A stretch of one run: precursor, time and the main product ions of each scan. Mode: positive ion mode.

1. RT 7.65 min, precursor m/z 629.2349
{(627.554, 50) (627.495, 272) (626.494, 63) (464.246, 152) (463.250, 339) (462.246, 1000) (169.968, 45) (168.975, 62) (167.972, 782)}

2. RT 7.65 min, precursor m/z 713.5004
{(713.499, 1000) (711.545, 46) (711.468, 21) (711.412, 22) (710.743, 18) (710.592, 34) (710.546, 32) (710.495, 27) (710.402, 20) (655.204, 25) (653.204, 16) (629.463, 21) (628.463, 119) (627.461, 260) (542.429, 19) (541.423, 24) (237.068, 18) (235.112, 16)}

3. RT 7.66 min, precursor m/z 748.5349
{(748.536, 1000) (746.585, 14) (746.530, 8) (745.745, 9) (745.646, 7) (745.593, 15) (745.517, 13) (626.659, 6) (520.398, 17) (460.288, 8) (390.322, 7) (389.316, 22) (388.310, 75) (384.200, 5) (383.196, 22) (365.187, 7) (251.111, 5) (100.083, 9)}

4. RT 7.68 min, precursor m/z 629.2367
{(627.499, 270) (626.478, 47) (464.242, 122) (463.247, 301) (462.245, 1000) (355.061, 46) (168.975, 95) (167.973, 616)}

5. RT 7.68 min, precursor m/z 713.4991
{(713.499, 1000) (711.546, 30) (711.498, 19) (711.424, 19) (710.757, 17) (710.547, 34) (710.509, 24) (710.390, 22) (656.588, 17) (629.465, 33) (628.464, 80) (627.461, 224) (625.665, 15) (542.429, 21) (541.420, 34) (395.195, 16) (117.044, 19)}

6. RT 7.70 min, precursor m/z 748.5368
{(748.537, 1000) (746.743, 7) (746.559, 25) (745.747, 9) (745.548, 17) (745.494, 13) (620.443, 7) (520.397, 11) (488.321, 11) (460.285, 11) (389.312, 10) (388.312, 72) (384.197, 11) (383.193, 24) (337.151, 7) (291.258, 10) (151.054, 7) (100.083, 11)}

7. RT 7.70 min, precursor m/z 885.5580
{(885.560, 1000) (883.543, 77) (869.555, 80) (868.548, 140) (867.546, 192) (610.272, 115) (609.270, 351) (608.260, 186) (607.257, 294) (594.277, 141) (593.274, 404) (592.264, 295) (591.260, 472) (559.234, 56) (549.251, 62) (534.255, 107) (533.254, 217) (531.237, 63)}

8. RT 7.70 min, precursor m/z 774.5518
{(774.552, 1000) (772.768, 25) (772.613, 16) (772.502, 20) (771.648, 16) (771.575, 44) (756.526, 13) (738.604, 17) (546.406, 12) (473.302, 12) (415.334, 20) (414.333, 38) (395.341, 16) (394.339, 31) (383.196, 22) (355.061, 17) (322.242, 13) (117.043, 56)}

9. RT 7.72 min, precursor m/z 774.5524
{(774.551, 1000) (772.768, 24) (772.578, 25) (771.658, 27) (771.571, 29) (771.500, 17) (738.597, 13) (713.625, 12) (646.470, 16) (415.343, 18) (414.328, 51) (394.342, 51) (383.197, 50) (365.184, 21) (355.062, 20) (173.115, 13) (131.060, 14) (117.044, 66)}

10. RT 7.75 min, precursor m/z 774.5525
{(774.554, 1000) (772.772, 128) (772.571, 92) (771.572, 96) (771.492, 50) (739.608, 78) (738.601, 74) (438.155, 69) (428.363, 44) (394.337, 206) (393.326, 42) (383.195, 53) (322.238, 70) (247.100, 122) (197.057, 49) (118.047, 41) (117.042, 204)}

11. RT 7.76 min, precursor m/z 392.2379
{(392.237, 151) (390.305, 64) (169.971, 84) (168.976, 103) (167.973, 1000) (134.072, 53)}

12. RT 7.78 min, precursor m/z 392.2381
{(392.236, 157) (390.310, 48) (169.969, 46) (168.974, 63) (167.972, 1000)}

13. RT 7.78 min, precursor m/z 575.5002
{(575.498, 1000) (573.487, 88) (573.430, 32) (573.387, 24) (573.285, 15) (572.533, 26) (572.474, 39) (572.396, 14) (536.278, 23) (535.275, 57) (161.108, 18) (159.096, 14)}

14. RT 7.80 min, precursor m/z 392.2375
{(392.236, 114) (169.966, 76) (168.975, 84) (167.972, 1000)}

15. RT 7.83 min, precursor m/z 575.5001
{(575.500, 1000) (573.483, 73) (573.374, 18) (572.544, 27) (572.463, 17) (536.279, 15) (535.261, 38) (363.173, 18) (195.083, 14) (167.972, 19) (117.041, 20)}

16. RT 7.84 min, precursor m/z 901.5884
{(901.585, 410) (899.520, 53) (870.556, 203) (869.558, 204) (625.277, 58) (624.283, 129) (623.284, 403) (622.271, 72) (608.262, 65) (593.274, 174) (592.262, 460) (591.259, 1000) (577.247, 57) (564.267, 79) (563.267, 186) (559.237, 145) (532.244, 73) (531.245, 95)}

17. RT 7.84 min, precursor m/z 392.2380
{(392.236, 192) (390.309, 58) (169.967, 94) (168.976, 120) (167.972, 1000)}

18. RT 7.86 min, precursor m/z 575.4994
{(575.500, 1000) (573.478, 64) (572.510, 32) (536.278, 17) (535.269, 46) (251.117, 14) (195.079, 18) (123.015, 14) (114.100, 17)}

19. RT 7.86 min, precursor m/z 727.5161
{(727.515, 1000) (725.571, 32) (725.509, 58) (725.459, 34) (724.777, 27) (724.601, 31) (724.502, 21) (686.442, 61) (685.440, 192) (643.477, 25) (642.476, 65) (641.478, 153) (449.236, 40) (327.120, 20) (306.141, 39) (237.064, 70) (205.172, 19) (181.063, 32)}

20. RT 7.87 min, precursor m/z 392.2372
{(392.237, 170) (390.307, 141) (248.179, 55) (169.971, 78) (168.976, 112) (167.973, 1000) (134.987, 41)}

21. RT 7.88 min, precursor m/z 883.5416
{(883.540, 1000) (608.257, 65) (607.252, 224) (606.244, 247) (605.239, 638) (594.277, 92) (593.273, 227) (592.269, 47) (547.233, 68) (546.219, 38) (545.219, 55) (533.253, 76) (530.224, 40) (529.220, 96) (528.214, 40) (527.211, 31) (501.222, 58) (500.219, 69)}

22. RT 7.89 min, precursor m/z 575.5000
{(575.502, 1000) (573.489, 183) (573.408, 58) (573.364, 38) (572.535, 50) (572.467, 37) (535.267, 47) (290.199, 31) (165.063, 32) (123.013, 49) (114.100, 67)}

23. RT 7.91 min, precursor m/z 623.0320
{(623.032, 1000) (621.509, 47) (558.016, 273) (553.319, 77) (541.008, 117) (540.004, 961) (478.989, 73) (477.986, 370) (475.989, 235) (457.980, 54) (455.984, 204) (415.968, 143) (413.969, 123) (395.962, 61) (393.964, 230) (351.952, 81) (331.945, 124) (269.924, 77)}

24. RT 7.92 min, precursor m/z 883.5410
{(883.542, 1000) (608.260, 31) (607.253, 88) (606.245, 212) (605.238, 496) (594.280, 74) (593.272, 251) (592.266, 66) (547.227, 24) (546.220, 41) (545.216, 33) (534.258, 24) (533.254, 101) (530.225, 30) (529.220, 94) (501.225, 33) (500.214, 61)}

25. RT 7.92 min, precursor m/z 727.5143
{(727.515, 178) (687.448, 97) (686.440, 494) (685.437, 1000) (641.476, 44)}

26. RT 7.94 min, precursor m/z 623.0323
{(623.033, 1000) (559.019, 43) (558.015, 280) (553.318, 46) (541.005, 103) (540.005, 840) (477.984, 314) (475.990, 181) (457.978, 54) (455.983, 158) (415.966, 113) (413.972, 98) (393.963, 162) (353.946, 47) (351.952, 60) (331.943, 57) (329.951, 42) (289.931, 41)}

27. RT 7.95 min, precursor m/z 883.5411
{(883.540, 1000) (609.272, 35) (607.244, 66) (606.243, 236) (605.241, 512) (604.229, 46) (594.274, 50) (593.278, 199) (592.265, 30) (546.219, 52) (545.216, 88) (533.256, 67) (531.208, 24) (530.227, 27) (529.222, 128) (502.234, 29) (501.212, 32) (500.216, 96)}

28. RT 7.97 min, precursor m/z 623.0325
{(623.031, 1000) (621.499, 48) (559.017, 43) (558.016, 310) (541.006, 102) (540.005, 951) (478.984, 49) (477.985, 341) (475.991, 174) (457.981, 43) (455.983, 168) (415.967, 112) (413.973, 99) (393.964, 194) (351.953, 83) (331.943, 117) (289.932, 50) (269.925, 48)}

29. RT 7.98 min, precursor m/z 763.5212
{(761.517, 56) (760.577, 48) (475.303, 51) (474.303, 54) (102.098, 43) (102.045, 110) (101.042, 1000)}

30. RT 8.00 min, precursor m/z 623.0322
{(623.032, 945) (621.510, 79) (558.018, 288) (541.003, 100) (540.005, 1000) (477.985, 383) (475.989, 160) (455.983, 153) (415.967, 128) (413.973, 126) (393.964, 200) (351.952, 103) (333.940, 59) (331.946, 119) (329.944, 44) (290.916, 42) (289.932, 44) (287.934, 45)}

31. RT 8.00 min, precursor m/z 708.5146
{(706.525, 49) (705.518, 53) (705.469, 44) (665.459, 103) (664.459, 278) (663.455, 650) (609.400, 117) (608.394, 447) (607.391, 931) (553.339, 90) (552.331, 308) (551.328, 1000) (497.267, 50) (496.266, 293) (495.264, 953) (439.201, 113) (117.044, 46) (90.061, 94)}

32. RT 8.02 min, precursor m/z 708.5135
{(706.514, 49) (665.458, 98) (664.460, 313) (663.453, 669) (609.399, 119) (608.395, 294) (607.392, 826) (553.335, 63) (552.331, 338) (551.328, 1000) (496.268, 319) (495.264, 863) (439.201, 150) (90.061, 116)}

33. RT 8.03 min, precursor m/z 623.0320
{(623.030, 1000) (621.513, 44) (558.014, 221) (541.008, 92) (540.005, 865) (478.981, 36) (477.985, 318) (475.992, 143) (455.984, 121) (415.967, 112) (413.971, 118) (395.963, 50) (393.966, 176) (353.949, 36) (351.952, 55) (331.943, 97) (290.916, 36) (289.933, 53)}

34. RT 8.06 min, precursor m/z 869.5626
{(869.562, 1000) (593.269, 45) (592.263, 237) (591.260, 573)}

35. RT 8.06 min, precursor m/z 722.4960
{(686.441, 312) (685.437, 1000) (664.458, 42) (663.454, 79) (608.393, 73) (607.392, 151) (552.330, 66) (551.327, 173) (496.265, 43) (495.263, 136)}

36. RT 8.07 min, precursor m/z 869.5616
{(869.560, 1000) (593.263, 65) (592.263, 283) (591.261, 654)}

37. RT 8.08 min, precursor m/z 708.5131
{(708.510, 43) (706.504, 45) (665.462, 78) (664.457, 288) (663.453, 599) (609.394, 109) (608.392, 410) (607.392, 1000) (553.332, 73) (552.330, 384) (551.328, 889) (497.272, 53) (496.267, 244) (495.262, 877) (439.200, 158) (90.061, 52)}

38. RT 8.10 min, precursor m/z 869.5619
{(869.562, 1000) (593.266, 58) (592.262, 271) (591.260, 597)}

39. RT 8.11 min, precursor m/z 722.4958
{(686.442, 317) (685.438, 1000) (664.457, 50) (663.458, 70) (608.394, 48) (607.391, 143) (552.330, 42) (551.327, 161) (495.262, 158)}

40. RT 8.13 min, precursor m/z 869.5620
{(869.562, 1000) (593.269, 52) (592.264, 248) (591.261, 606)}

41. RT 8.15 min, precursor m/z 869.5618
{(869.561, 1000) (593.265, 58) (592.265, 278) (591.261, 723)}

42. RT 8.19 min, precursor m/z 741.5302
{(741.529, 1000) (739.609, 22) (739.552, 26) (739.482, 14) (738.784, 22) (685.575, 15) (658.494, 14) (657.502, 27) (656.491, 119) (655.493, 182) (569.456, 44) (293.200, 13) (123.013, 23)}

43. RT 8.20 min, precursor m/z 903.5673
{(903.564, 1000) (901.551, 600) (899.579, 129) (886.566, 179) (885.559, 203) (663.308, 128) (662.306, 349) (661.303, 769) (606.284, 285) (605.270, 119) (604.265, 440) (593.268, 159) (576.264, 148) (575.266, 510) (546.261, 150) (531.238, 128) (520.240, 292) (515.242, 186)}

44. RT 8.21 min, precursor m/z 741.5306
{(741.530, 1000) (739.790, 17) (739.673, 14) (739.576, 14) (739.489, 11) (738.790, 10) (738.415, 20) (657.494, 13) (656.492, 69) (655.490, 211) (570.463, 12) (569.451, 25) (500.311, 18) (195.046, 11) (123.011, 13)}

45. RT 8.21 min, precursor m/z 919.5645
{(919.561, 1000) (917.551, 375) (902.556, 172) (901.550, 197) (643.230, 281) (625.219, 223) (622.278, 192) (609.271, 114) (592.264, 122) (591.259, 238) (590.253, 117) (589.244, 290) (579.292, 104) (578.289, 298) (576.281, 129) (563.256, 165) (562.254, 114) (506.261, 117)}

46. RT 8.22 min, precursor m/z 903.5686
{(903.565, 1000) (901.555, 523) (886.564, 186) (885.562, 178) (662.305, 207) (661.301, 419) (607.289, 154) (606.282, 288) (605.276, 219) (604.270, 498) (593.264, 147) (576.271, 194) (575.264, 491) (546.262, 134) (531.243, 148) (521.249, 154) (520.244, 381) (515.244, 169)}

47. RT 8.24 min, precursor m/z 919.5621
{(919.564, 1000) (917.549, 332) (902.556, 226) (901.560, 241) (643.229, 374) (626.226, 135) (625.223, 390) (623.279, 138) (622.278, 295) (592.261, 177) (591.254, 274) (590.248, 167) (589.245, 344) (579.292, 136) (578.290, 323) (576.271, 209) (563.268, 190) (536.244, 122)}

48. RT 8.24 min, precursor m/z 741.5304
{(741.530, 1000) (739.819, 17) (739.639, 21) (739.594, 24) (739.547, 22) (739.347, 18) (738.793, 21) (738.582, 17) (657.489, 40) (656.500, 106) (655.495, 231) (397.175, 23) (242.118, 15) (211.078, 18) (195.044, 19) (123.085, 15) (123.015, 18)}

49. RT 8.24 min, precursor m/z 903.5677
{(903.570, 1000) (901.553, 432) (886.566, 175) (662.310, 147) (661.305, 316) (607.283, 202) (606.284, 433) (605.273, 159) (604.268, 421) (593.274, 144) (591.266, 113) (576.270, 126) (575.264, 297) (546.260, 114) (531.235, 118) (520.245, 474) (492.254, 145) (460.223, 119)}

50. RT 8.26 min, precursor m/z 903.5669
{(903.566, 1000) (901.550, 346) (887.568, 126) (886.560, 203) (661.302, 106) (607.285, 192) (606.285, 681) (604.268, 236) (593.268, 122) (575.264, 206) (548.282, 126) (546.260, 101) (545.250, 118) (531.238, 112) (521.250, 137) (520.243, 506) (519.237, 140) (492.252, 127)}

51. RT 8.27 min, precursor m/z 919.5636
{(919.564, 1000) (917.543, 220) (902.552, 187) (901.548, 261) (645.231, 173) (644.238, 165) (643.229, 413) (626.227, 173) (625.221, 456) (622.279, 332) (592.266, 189) (591.258, 474) (590.246, 256) (589.241, 401) (579.294, 176) (578.286, 305) (576.271, 146) (536.237, 155)}

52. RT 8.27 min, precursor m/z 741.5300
{(741.530, 1000) (739.651, 16) (739.548, 15) (738.781, 18) (738.579, 25) (699.458, 14) (656.498, 71) (655.493, 216) (569.447, 24) (472.283, 15) (242.123, 15) (195.080, 15) (173.111, 25)}

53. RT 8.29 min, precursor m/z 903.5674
{(903.567, 1000) (901.553, 183) (887.572, 106) (886.565, 165) (885.561, 96) (635.286, 100) (607.285, 221) (606.283, 636) (605.274, 95) (604.269, 152) (593.272, 85) (575.268, 117) (546.260, 99) (521.246, 207) (520.245, 541) (519.238, 249) (492.250, 164) (460.223, 120)}

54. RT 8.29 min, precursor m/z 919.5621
{(919.564, 1000) (917.551, 283) (902.555, 164) (677.297, 174) (645.232, 185) (644.232, 235) (643.232, 625) (642.227, 144) (626.223, 158) (625.222, 608) (622.279, 253) (592.263, 255) (591.261, 564) (590.247, 161) (589.246, 381) (579.286, 155) (578.288, 200) (563.265, 188)}

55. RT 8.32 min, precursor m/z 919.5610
{(919.563, 994) (917.542, 207) (902.555, 138) (901.551, 140) (677.296, 256) (645.231, 186) (644.236, 276) (643.233, 665) (642.223, 196) (627.227, 192) (626.225, 372) (625.221, 1000) (622.278, 284) (592.260, 272) (591.261, 648) (589.241, 382) (578.289, 241) (563.261, 214)}

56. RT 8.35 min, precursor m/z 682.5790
{(682.579, 1000) (680.499, 89) (652.561, 64) (651.558, 338) (650.551, 751) (615.496, 84) (429.081, 81) (380.252, 96) (359.023, 182) (341.013, 85) (319.249, 77) (311.286, 203) (297.265, 98) (284.999, 95) (239.079, 65) (191.052, 120) (181.065, 68) (173.037, 110)}

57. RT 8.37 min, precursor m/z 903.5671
{(903.566, 1000) (887.570, 98) (886.563, 217) (885.561, 79) (662.307, 85) (661.304, 185) (635.286, 88) (607.286, 220) (606.284, 555) (593.274, 110) (575.264, 216) (548.275, 119) (521.248, 215) (520.244, 615) (519.236, 193) (515.241, 83) (492.248, 165) (460.222, 157)}

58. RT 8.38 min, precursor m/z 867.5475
{(867.545, 1000) (592.259, 67) (591.258, 162) (590.244, 295) (589.245, 911) (545.256, 51)}

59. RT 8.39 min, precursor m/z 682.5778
{(682.578, 1000) (680.535, 92) (679.525, 91) (651.554, 282) (650.551, 758) (430.088, 75) (380.254, 193) (359.022, 195) (355.062, 158) (341.010, 77) (311.281, 119) (299.051, 80) (297.267, 121) (267.105, 73) (225.025, 126) (173.037, 141) (96.050, 96) (73.012, 79)}

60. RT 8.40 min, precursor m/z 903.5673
{(903.566, 1000) (886.562, 190) (662.304, 103) (661.302, 254) (635.285, 101) (607.286, 229) (606.283, 540) (593.274, 102) (576.266, 102) (575.265, 276) (548.274, 90) (521.247, 210) (520.244, 609) (519.237, 181) (515.241, 100) (505.220, 86) (492.249, 138) (460.222, 129)}

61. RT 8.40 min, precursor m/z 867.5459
{(867.545, 1000) (593.275, 39) (591.253, 112) (590.245, 335) (589.245, 867) (545.245, 47)}

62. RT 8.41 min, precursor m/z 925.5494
{(925.547, 1000) (923.538, 284) (908.548, 283) (907.545, 341) (683.283, 320) (645.230, 332) (644.232, 197) (643.229, 410) (628.262, 505) (628.221, 433) (627.226, 660) (626.225, 650) (625.221, 583) (597.246, 309) (543.232, 177) (542.226, 484) (539.238, 175) (527.203, 183)}

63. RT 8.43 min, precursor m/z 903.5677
{(903.567, 1000) (887.567, 94) (886.563, 191) (662.307, 130) (661.304, 260) (635.286, 89) (607.287, 218) (606.283, 542) (593.276, 97) (576.268, 103) (575.265, 264) (548.275, 108) (521.248, 199) (520.245, 563) (519.237, 171) (515.243, 81) (492.249, 144) (460.221, 127)}

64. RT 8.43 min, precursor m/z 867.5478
{(867.547, 1000) (591.254, 111) (590.247, 272) (589.244, 917)}

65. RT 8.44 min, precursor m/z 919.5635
{(919.566, 383) (917.543, 66) (903.538, 68) (678.306, 120) (677.296, 414) (659.284, 105) (645.225, 55) (644.234, 70) (643.230, 147) (627.221, 84) (626.225, 165) (625.219, 305) (597.245, 61) (593.268, 111) (592.261, 340) (591.259, 1000) (531.235, 168) (504.247, 55)}

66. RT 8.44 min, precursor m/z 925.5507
{(925.549, 1000) (923.529, 184) (908.545, 323) (907.537, 482) (683.291, 304) (644.237, 130) (629.268, 141) (628.262, 413) (627.254, 495) (626.224, 229) (625.231, 131) (598.252, 113) (597.247, 259) (555.235, 143) (543.232, 112) (542.226, 539) (541.219, 179) (539.238, 148)}

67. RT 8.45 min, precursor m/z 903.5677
{(903.568, 1000) (887.567, 93) (886.564, 176) (662.307, 126) (661.303, 299) (635.286, 90) (607.287, 205) (606.283, 513) (593.274, 102) (576.269, 119) (575.265, 281) (548.277, 109) (521.248, 180) (520.245, 539) (519.238, 166) (515.243, 103) (492.249, 150) (460.222, 121)}

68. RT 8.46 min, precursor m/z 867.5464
{(867.548, 963) (591.254, 107) (590.248, 417) (589.244, 1000)}

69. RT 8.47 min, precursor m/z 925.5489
{(925.548, 1000) (923.532, 154) (908.537, 178) (907.537, 265) (684.286, 103) (683.281, 260) (682.284, 94) (629.258, 95) (628.261, 311) (627.257, 277) (598.251, 107) (597.253, 145) (583.268, 104) (570.255, 92) (551.232, 107) (543.231, 117) (542.227, 209) (527.204, 165)}

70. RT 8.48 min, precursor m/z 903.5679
{(903.567, 1000) (887.565, 87) (886.562, 163) (662.306, 205) (661.303, 441) (635.288, 91) (607.288, 200) (606.283, 514) (593.274, 106) (576.268, 145) (575.265, 356) (548.275, 108) (521.249, 196) (520.245, 527) (519.238, 182) (515.241, 113) (492.248, 149) (460.222, 129)}

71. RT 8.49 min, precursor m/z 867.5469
{(867.548, 1000) (592.264, 43) (591.257, 103) (590.248, 325) (589.244, 938)}

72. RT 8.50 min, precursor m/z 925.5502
{(925.551, 1000) (909.545, 108) (908.533, 254) (907.544, 445) (685.289, 109) (684.293, 142) (683.285, 406) (682.281, 112) (629.260, 174) (628.263, 444) (627.257, 286) (598.250, 116) (597.245, 220) (543.233, 197) (542.225, 272) (541.216, 111) (539.240, 149) (527.204, 146)}

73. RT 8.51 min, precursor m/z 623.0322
{(623.033, 1000) (559.018, 47) (558.013, 246) (541.003, 129) (540.006, 844) (477.984, 360) (475.994, 121) (457.972, 57) (455.985, 169) (415.968, 99) (413.968, 142) (393.963, 170) (353.946, 66) (351.952, 79) (331.946, 79) (291.924, 54) (290.916, 47) (289.933, 45)}

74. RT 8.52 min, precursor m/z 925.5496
{(925.549, 1000) (923.533, 71) (909.546, 175) (908.540, 203) (907.537, 323) (683.284, 433) (629.272, 179) (628.266, 374) (627.258, 262) (598.252, 155) (597.245, 171) (551.238, 114) (543.228, 81) (542.228, 309) (541.216, 110) (540.247, 102) (539.240, 183) (527.203, 92)}

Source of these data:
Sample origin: Moorena bouillonii
MS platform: impact HD
Sample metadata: setting: Guam; material: cyanobacterial biomass; shrimp association: nonshrimp; extract: dichloromethane-methanol (2:1); latitude and longitude as deposited: 13.44 N, 144.64 E
Project: Moorena bouillonii extracts
Repository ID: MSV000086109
